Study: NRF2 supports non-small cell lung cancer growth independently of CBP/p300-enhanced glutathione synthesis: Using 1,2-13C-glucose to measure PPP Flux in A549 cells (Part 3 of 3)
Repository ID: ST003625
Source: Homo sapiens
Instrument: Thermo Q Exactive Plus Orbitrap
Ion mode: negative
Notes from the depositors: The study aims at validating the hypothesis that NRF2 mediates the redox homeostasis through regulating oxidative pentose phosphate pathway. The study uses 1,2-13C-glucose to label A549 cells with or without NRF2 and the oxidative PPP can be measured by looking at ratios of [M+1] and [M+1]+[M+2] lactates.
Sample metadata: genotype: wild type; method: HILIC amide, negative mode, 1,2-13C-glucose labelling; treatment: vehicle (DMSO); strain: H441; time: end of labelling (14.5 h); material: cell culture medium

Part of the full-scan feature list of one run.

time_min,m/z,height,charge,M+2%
0.13,90.009,5.0e6,-,-
0.13,106.040,3.2e6,-,-
0.13,92.024,1.9e6,-,-
0.14,158.938,1.8e6,-,-
0.14,121.028,1.6e6,-,-
0.16,60.016,7.8e6,-,-
0.17,60.016,1.1e7,-,-
0.17,61.987,9.0e6,-,-
0.18,60.016,1.1e7,-,-
0.18,61.017,4.6e6,-,-
0.18,116.927,9.4e6,-,-
0.20,61.017,5.1e6,-,-
0.20,69.008,1.8e6,-,-
0.22,65.013,3.0e6,-,-
0.22,106.040,1.9e6,-,-
0.22,61.987,1.1e7,-,-
0.23,69.008,1.7e6,-,-
0.24,60.016,9.4e6,1,-
0.24,61.017,4.5e6,-,-
0.25,60.016,1.1e7,1,-
0.25,65.013,4.7e6,-,-
0.27,61.987,1.0e7,-,-
0.28,61.987,8.8e6,-,-
0.29,60.016,1.1e7,-,-
0.31,69.008,1.4e6,-,-
0.33,60.016,1.1e7,-,-
0.33,61.987,1.1e7,-,-
0.35,60.016,1.1e7,-,-
0.35,106.040,2.2e6,-,-
0.38,65.013,4.2e6,-,-
0.40,60.016,9.8e6,-,-
0.41,61.987,1.0e7,-,-
0.42,65.013,3.9e6,-,-
0.42,60.016,1.2e7,-,-
0.42,61.017,4.9e6,-,-
0.42,119.034,1.5e6,-,-
0.44,60.016,1.2e7,-,-
0.44,65.013,5.1e6,-,-
0.45,61.987,1.0e7,-,-
0.45,194.905,3.4e6,-,-
0.45,61.017,5.0e6,-,-
0.47,60.016,9.6e6,-,-
0.48,60.016,1.1e7,-,-
0.49,60.016,1.2e7,-,-
0.52,61.017,4.1e6,-,-
0.52,61.987,1.0e7,-,-
0.52,116.927,1.3e7,-,-
0.52,168.988,5.6e6,1,-
0.53,61.987,1.0e7,-,-
0.54,60.016,1.2e7,-,-
0.56,65.013,4.0e6,-,-
0.57,60.016,1.1e7,-,-
0.58,61.017,4.5e6,-,-
0.59,65.013,3.9e6,-,-
0.62,61.017,4.7e6,-,-
0.62,119.034,1.5e6,-,-
0.65,60.016,1.2e7,-,-
0.65,61.987,1.1e7,-,-
0.66,119.034,1.6e6,-,-
0.66,60.016,1.2e7,-,-
0.67,60.016,1.1e7,-,-
0.69,61.987,1.1e7,-,-
0.70,60.016,1.2e7,-,-
0.70,146.965,4.4e6,-,-
0.70,119.034,1.6e6,-,-
0.70,61.987,1.1e7,-,-
0.71,116.927,1.3e7,1,-
0.73,61.017,5.0e6,-,-
0.74,60.016,9.3e6,-,-
0.75,61.017,4.3e6,-,-
0.76,65.013,4.7e6,-,-
0.77,61.987,9.7e6,-,-
0.79,60.016,1.0e7,-,-
0.79,65.013,4.8e6,-,-
0.83,61.987,9.7e6,-,-
0.83,155.001,5.4e6,-,-
0.83,61.017,4.9e6,-,-
0.84,293.179,2.1e6,1,5
0.84,485.282,1.5e6,1,5
0.84,265.148,9.5e6,1,4
0.85,325.184,3.2e6,1,5
0.86,134.893,2.5e6,-,-
0.86,419.067,6.8e6,1,4
0.87,311.169,4.0e6,1,5
0.87,297.153,2.3e6,1,4
0.87,168.988,6.9e6,-,-
0.87,209.085,4.4e6,1,4
0.87,212.979,3.4e6,-,-
0.88,61.987,5.8e6,-,-
0.89,65.013,3.8e6,-,-
0.90,251.096,2.9e6,1,5
0.90,135.970,3.4e6,-,-
0.91,473.400,3.1e6,1,7
0.91,695.312,2.9e6,1,9
0.92,158.911,2.9e6,-,-
0.92,407.247,2.8e6,1,10
0.92,134.893,1.8e6,-,-
0.93,60.016,1.3e7,-,-
0.93,61.987,5.5e6,-,-
0.93,61.017,4.9e6,-,-
0.93,65.013,4.1e6,-,-
0.93,165.040,9.2e6,1,7
0.93,91.021,3.5e6,-,-
0.93,119.034,1.4e6,-,-
0.94,61.017,4.0e6,-,-
0.94,112.984,1.4e7,1,-
0.94,61.987,5.9e6,-,-
0.94,205.159,2.5e6,1,-
0.95,313.078,1.5e7,-,-
0.95,91.021,4.5e6,-,-
0.95,314.078,2.8e6,-,-
0.95,315.075,2.0e6,1,6
0.96,283.264,8.9e7,1,2
0.96,434.266,9.4e6,1,4
0.96,420.250,4.2e6,1,4
0.96,447.064,3.0e6,1,19
0.96,379.252,1.9e6,1,-
0.96,371.066,1.9e6,1,19
0.96,256.236,1.4e7,-,-
0.96,374.245,8.7e6,1,3
0.96,269.248,3.5e6,1,-
0.96,281.248,1.6e6,1,39
0.98,60.016,1.3e7,-,-
0.98,351.221,1.9e6,1,-
0.98,255.233,8.0e7,-,-
0.98,239.059,3.2e7,-,-
0.98,223.028,1.1e7,1,10
0.98,297.047,5.7e6,-,-
0.98,373.045,5.1e6,1,17
0.98,240.058,4.2e6,1,7
0.98,437.240,3.5e6,1,3
0.98,241.056,3.3e6,1,5
0.98,224.027,1.4e6,1,-
0.98,241.217,1.6e6,1,-
0.99,60.016,1.2e7,1,1
0.99,61.987,7.4e6,-,-
0.99,91.029,2.1e6,-,-
1.00,227.201,7.1e6,1,-
1.00,116.927,1.4e7,-,-
1.00,60.016,1.3e7,-,-
1.00,117.927,1.5e6,1,-
1.01,248.973,1.0e8,1,-
1.01,61.987,8.8e6,-,-
1.01,160.910,2.9e6,-,-
1.01,297.243,1.6e6,1,-
1.01,60.016,1.2e7,-,-
1.02,225.061,6.0e6,1,7
1.03,165.040,1.4e7,1,7
1.03,241.039,1.5e6,-,-
1.04,299.026,2.8e6,-,-
1.04,380.033,1.6e6,1,13
1.05,65.013,3.1e6,-,-
1.05,60.016,1.0e7,-,-
1.05,124.990,9.5e6,1,5
1.05,134.893,1.4e6,-,-
1.06,293.176,2.1e6,1,-
1.07,61.987,9.5e6,-,-
1.07,61.017,5.2e6,-,-
1.07,65.013,3.4e6,-,-
1.08,60.016,1.2e7,-,-
1.08,61.987,8.4e6,-,-
1.09,194.905,2.3e6,-,-
1.09,61.987,1.1e7,-,-
1.09,60.016,1.0e7,-,-
1.10,65.013,3.7e6,-,-
1.11,60.016,1.2e7,-,-
1.11,130.991,3.0e6,-,-
1.11,157.122,2.3e6,1,-
1.12,65.013,3.0e6,-,-
1.13,61.987,1.9e7,-,-
1.13,60.016,1.1e7,1,-
1.13,209.948,6.8e6,1,13
1.13,161.913,3.2e6,-,-
1.13,225.926,2.4e6,-,-
1.13,106.040,2.9e6,1,-
1.14,61.987,2.1e7,-,-
1.14,130.991,3.4e6,-,-
1.14,134.893,2.8e6,-,-
1.15,146.965,7.3e6,-,-
1.15,225.007,4.5e6,1,9
1.15,158.911,3.1e6,-,-
1.15,306.014,2.2e6,-,-
1.16,60.016,1.0e7,-,-
1.16,106.040,3.9e6,-,-
1.16,65.013,3.9e6,-,-
1.17,129.055,4.4e6,1,1
1.18,61.017,4.5e6,-,-
1.18,130.991,1.4e6,-,-
1.18,65.013,3.5e6,-,-
1.19,61.987,9.9e6,-,-
1.19,119.034,1.5e6,-,-
1.20,60.016,1.2e7,-,-
1.20,116.927,1.0e7,-,-
1.20,65.013,3.7e6,-,-
1.20,106.040,1.6e6,-,-
1.21,60.016,1.2e7,-,-
1.21,61.017,4.8e6,-,-
1.21,65.013,3.0e6,-,-
1.22,117.927,1.4e6,-,-
1.22,349.251,2.4e6,1,3
1.24,119.034,1.6e6,-,-
1.24,134.893,1.6e6,-,-
1.25,173.117,1.2e7,1,1
1.25,333.091,6.0e6,1,4
1.25,192.048,4.5e6,1,4
1.25,171.102,1.7e6,1,-
1.27,61.987,1.2e7,-,-
1.27,217.002,2.8e6,1,2
1.27,242.176,2.3e6,1,-
1.27,119.034,1.8e6,-,-
1.28,61.987,1.3e7,-,-
1.28,60.016,1.4e7,1,-
1.30,60.016,1.3e7,-,-
1.30,61.017,5.4e6,-,-
1.30,65.013,3.9e6,-,-
1.31,61.017,4.8e6,-,-
1.31,60.016,1.3e7,-,-
1.33,106.040,3.3e6,1,-
1.33,60.016,1.3e7,-,-
1.35,60.016,1.3e7,-,-
1.35,61.987,1.2e7,-,-
1.37,141.016,6.3e6,-,-
1.37,80.915,1.8e6,-,-
1.37,78.918,1.7e6,-,-
1.38,60.016,1.2e7,-,-
1.39,61.017,3.5e6,-,-
1.39,65.013,2.6e6,-,-
1.40,60.016,1.2e7,-,-
1.40,61.987,9.6e6,-,-
1.41,60.016,9.9e6,-,-
1.43,60.016,1.0e7,-,-
1.43,65.013,3.8e6,-,-
1.44,60.016,1.1e7,-,-
1.51,65.013,3.3e6,-,-
1.51,106.040,3.0e6,1,-
1.54,119.034,1.6e6,-,-
1.55,60.016,1.2e7,1,-
1.55,106.040,3.0e6,-,-
1.56,61.987,1.1e7,-,-
1.57,61.017,5.0e6,-,-
1.58,61.987,8.5e6,-,-
1.59,61.987,1.0e7,-,-
1.59,60.016,1.1e7,-,-
1.63,61.987,9.9e6,-,-
1.64,60.016,1.2e7,1,-
1.67,61.987,1.1e7,-,-
1.67,90.017,4.6e6,-,-
1.68,61.987,1.1e7,-,-
1.69,60.016,9.7e6,-,-
1.70,61.017,4.2e6,-,-
1.71,60.016,1.1e7,1,-
1.71,146.965,4.4e6,-,-
1.72,65.013,3.4e6,-,-
1.72,119.034,1.6e6,-,-
1.73,60.016,1.2e7,1,-
1.73,61.987,1.2e7,-,-
1.75,61.987,8.2e6,-,-
1.77,60.016,1.0e7,-,-
1.78,60.016,8.0e6,-,-
1.78,60.016,1.0e7,-,-
1.79,65.013,4.3e6,-,-
1.79,60.016,1.0e7,-,-
1.80,106.040,1.6e6,1,-
1.84,60.016,8.8e6,-,-
1.85,60.016,1.1e7,-,-
1.86,61.987,9.8e6,-,-
1.87,61.987,8.0e6,-,-
1.89,106.040,1.5e6,-,-
1.91,116.927,1.3e7,-,-
1.91,60.016,9.9e6,-,-
1.91,134.893,1.7e6,-,-
1.92,106.040,2.8e6,-,-
1.93,165.018,8.4e6,1,1
1.93,117.927,1.5e6,1,-
1.93,60.016,1.0e7,-,-
1.93,65.013,3.4e6,-,-
1.94,121.028,2.1e6,1,-
1.95,65.013,3.4e6,-,-
1.95,106.040,1.4e6,-,-
1.96,61.987,7.4e6,-,-
1.97,61.017,4.1e6,-,-
1.98,60.016,8.7e6,-,-
2.00,119.034,1.4e6,-,-
2.02,61.017,3.3e6,-,-
2.02,61.987,1.0e7,-,-
2.03,60.016,9.1e6,-,-
2.03,65.013,4.2e6,-,-
2.03,106.040,2.1e6,-,-
2.04,60.016,1.1e7,1,-
2.04,61.987,8.6e6,-,-
2.05,65.013,2.4e6,-,-
2.07,194.905,7.3e6,-,-
2.07,92.927,1.9e6,-,-
2.08,182.929,1.6e6,1,45
2.08,137.891,1.5e6,1,-
2.09,134.894,4.7e7,1,1
2.09,60.016,9.1e6,1,-
2.09,132.899,2.4e6,-,-
2.09,158.911,1.5e6,-,-
2.09,106.040,5.1e6,1,-
2.09,65.013,3.0e6,-,-
2.10,94.924,2.6e6,-,-
2.12,116.927,3.4e6,-,-
2.12,61.987,2.0e6,-,-
2.14,60.016,1.0e7,-,-
2.14,61.987,2.0e6,-,-
2.15,144.869,1.4e6,-,-
2.16,158.938,2.4e6,1,-
2.17,60.016,8.3e6,-,-
2.17,60.016,7.5e6,-,-
2.17,208.934,8.4e6,-,-
2.17,210.931,3.5e6,-,-
2.18,65.013,3.0e6,-,-
2.18,94.924,2.4e6,-,-
2.19,134.893,4.8e7,-,-
2.19,136.891,1.6e7,-,-
2.19,60.016,9.8e6,-,-
2.19,135.894,5.3e6,-,-
2.19,116.927,5.0e6,-,-
2.19,92.927,3.7e6,-,-
2.20,94.924,2.6e6,-,-
2.20,60.016,1.1e7,-,-
2.20,182.929,1.9e6,1,47
2.21,303.013,1.4e6,1,-
2.21,106.040,2.4e6,-,-
2.23,60.016,1.2e7,1,-
2.23,61.987,5.1e6,-,-
2.23,61.017,4.3e6,-,-
2.24,61.987,6.9e6,-,-
2.24,160.910,2.5e6,1,-
2.25,65.013,3.9e6,-,-
2.25,106.040,1.7e6,-,-
2.25,116.927,9.5e6,-,-
2.25,61.987,7.3e6,-,-
2.25,158.911,2.4e6,-,-
2.27,106.040,1.5e6,-,-
2.29,60.016,1.1e7,-,-
2.31,106.040,3.2e6,-,-
2.32,61.987,9.8e6,-,-
2.34,60.016,1.2e7,-,-
2.34,61.017,5.0e6,-,-
2.34,65.013,3.7e6,-,-
2.36,136.890,1.5e6,-,-
2.36,60.016,1.1e7,1,-
2.36,61.987,1.0e7,-,-
2.39,106.040,1.5e6,-,-
2.39,168.988,4.4e6,-,-
2.40,61.987,8.8e6,-,-
2.40,65.013,3.3e6,-,-
2.41,119.034,1.5e6,-,-
2.43,61.987,1.0e7,-,-
2.43,61.017,4.6e6,-,-
2.43,65.013,4.1e6,1,-
2.43,186.113,2.7e6,1,-
2.43,134.893,2.5e6,-,-
2.44,60.016,1.1e7,-,-
2.44,119.034,1.4e6,-,-
2.46,61.987,9.4e6,-,-
2.46,119.034,1.4e6,-,-
2.46,61.987,1.0e7,-,-
2.47,134.893,2.8e6,-,-
2.48,60.016,1.2e7,-,-
2.51,65.013,4.7e6,-,-
2.52,61.987,1.4e7,-,-
2.53,60.016,1.0e7,-,-
2.54,61.987,1.2e7,-,-
2.54,60.016,1.3e7,-,-
2.54,61.017,5.2e6,-,-
2.56,61.987,1.3e7,-,-
2.56,60.016,1.2e7,-,-
2.56,134.893,1.5e6,-,-
2.57,65.013,3.6e6,-,-
2.58,160.910,2.1e6,-,-
2.59,61.987,1.4e7,-,-
2.59,60.016,1.3e7,1,-
2.59,61.017,5.4e6,-,-
2.62,106.040,1.4e6,-,-
2.65,61.987,1.4e7,-,-
2.65,61.017,5.3e6,-,-
2.67,61.987,1.2e7,-,-
2.67,60.016,1.1e7,-,-
2.69,61.987,1.6e7,-,-
2.71,61.987,1.6e7,-,-
2.71,60.016,1.3e7,-,-
2.71,61.017,5.2e6,-,-
2.71,65.013,4.1e6,-,-
2.71,119.034,2.1e6,-,-
2.72,61.017,5.3e6,-,-
2.72,61.987,1.6e7,-,-
2.73,61.987,1.6e7,-,-
2.75,61.987,1.6e7,-,-
2.75,61.017,5.0e6,-,-
2.76,61.987,1.6e7,-,-
2.77,61.987,1.3e7,-,-
2.78,106.040,1.5e6,-,-
2.79,61.987,1.6e7,-,-
2.79,119.034,1.9e6,-,-
2.80,61.987,1.2e7,-,-
2.80,65.013,3.1e6,-,-
2.83,172.957,1.9e6,-,-
